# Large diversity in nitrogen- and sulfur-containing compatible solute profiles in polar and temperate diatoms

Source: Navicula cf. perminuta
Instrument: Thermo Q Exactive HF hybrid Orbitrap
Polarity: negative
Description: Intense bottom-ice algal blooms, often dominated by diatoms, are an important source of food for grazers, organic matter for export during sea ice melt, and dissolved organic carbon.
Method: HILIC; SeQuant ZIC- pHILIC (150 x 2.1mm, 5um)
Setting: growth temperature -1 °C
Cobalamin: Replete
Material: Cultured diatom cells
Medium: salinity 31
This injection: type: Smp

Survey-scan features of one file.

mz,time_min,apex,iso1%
238.128,9.39,5.8e4,-
105.018,9.40,3.5e5,-
127.076,9.40,1.1e5,-
108.901,9.40,8.5e4,-
150.886,9.40,8.3e4,-
268.801,9.40,6.3e4,-
207.979,9.40,6.3e4,-
400.846,9.40,5.0e4,-
284.928,9.42,9.5e4,-
152.029,9.42,8.0e4,-
177.859,9.42,7.2e4,-
223.956,9.42,6.3e4,-
182.013,9.42,5.1e4,-
210.842,9.42,4.1e4,-
348.870,9.42,3.9e4,-
223.074,9.42,3.9e4,-
102.019,9.42,3.4e4,-
247.061,9.42,3.3e4,-
332.010,9.42,3.3e4,-
187.097,9.43,6.2e5,11
282.931,9.43,1.5e5,-
164.035,9.43,1.1e5,-
66.009,9.43,1.1e5,-
170.996,9.43,7.7e4,-
342.887,9.43,6.5e4,-
166.062,9.43,4.6e4,-
199.170,9.43,3.3e4,-
224.972,9.45,6.2e5,-
184.007,9.45,3.6e5,10
188.092,9.45,3.4e5,-
357.016,9.45,3.0e5,-
226.969,9.45,2.3e5,-
149.045,9.45,1.5e5,-
175.072,9.45,1.3e5,-
216.099,9.45,1.3e5,-
180.859,9.45,1.3e5,-
414.975,9.45,8.4e4,-
190.073,9.45,7.4e4,-
128.900,9.45,5.7e4,-
472.934,9.45,5.3e4,-
244.083,9.45,5.1e4,-
137.986,9.45,4.5e4,-
255.172,9.45,4.2e4,-
276.914,9.45,4.0e4,-
107.037,9.45,4.0e4,-
136.051,9.46,2.1e5,-
184.062,9.46,6.1e4,-
138.030,9.46,5.1e4,-
165.078,9.46,4.6e4,-
182.861,9.46,4.6e4,-
403.976,9.46,4.0e4,-
195.044,9.46,3.5e4,-
168.041,9.46,3.3e4,-
122.024,9.46,2.8e4,-
127.896,9.46,2.7e4,-
208.061,9.46,2.6e4,-
401.979,9.48,7.9e4,-
534.024,9.48,5.5e4,-
176.858,9.48,5.4e4,-
171.077,9.48,5.3e4,-
108.056,9.48,4.8e4,-
186.044,9.48,4.4e4,-
123.948,9.48,4.4e4,-
131.045,9.48,4.0e4,-
188.006,9.48,3.0e4,-
93.044,9.48,2.6e4,-
344.021,9.49,5.2e5,6
125.899,9.49,7.9e4,-
110.898,9.49,6.2e4,-
135.044,9.51,2.6e5,-
155.016,9.51,2.6e5,-
180.038,9.51,6.9e4,-
654.072,9.51,4.4e4,-
112.985,9.52,2.0e5,-
103.998,9.52,1.3e5,-
142.972,9.52,1.3e5,-
97.972,9.52,1.1e5,-
60.869,9.52,8.9e4,-
140.046,9.52,4.8e4,-
228.089,9.52,4.1e4,-
225.055,9.52,3.8e4,-
158.046,9.52,2.8e4,-
103.003,9.54,3.9e5,-
74.939,9.54,2.7e5,-
138.859,9.54,6.3e4,-
97.040,9.54,3.7e4,-
239.140,9.54,3.3e4,-
156.021,9.55,4.5e5,-
150.032,9.55,2.2e5,-
169.017,9.55,2.0e5,-
168.012,9.55,1.2e5,-
328.169,9.55,6.0e4,-
160.062,9.55,4.7e4,-
79.956,9.57,5.0e5,-
155.017,9.57,4.0e5,-
126.903,9.57,1.1e5,-
198.954,9.57,1.1e5,-
189.994,9.57,1.0e5,-
205.083,9.57,8.3e4,-
172.028,9.58,9.5e4,-
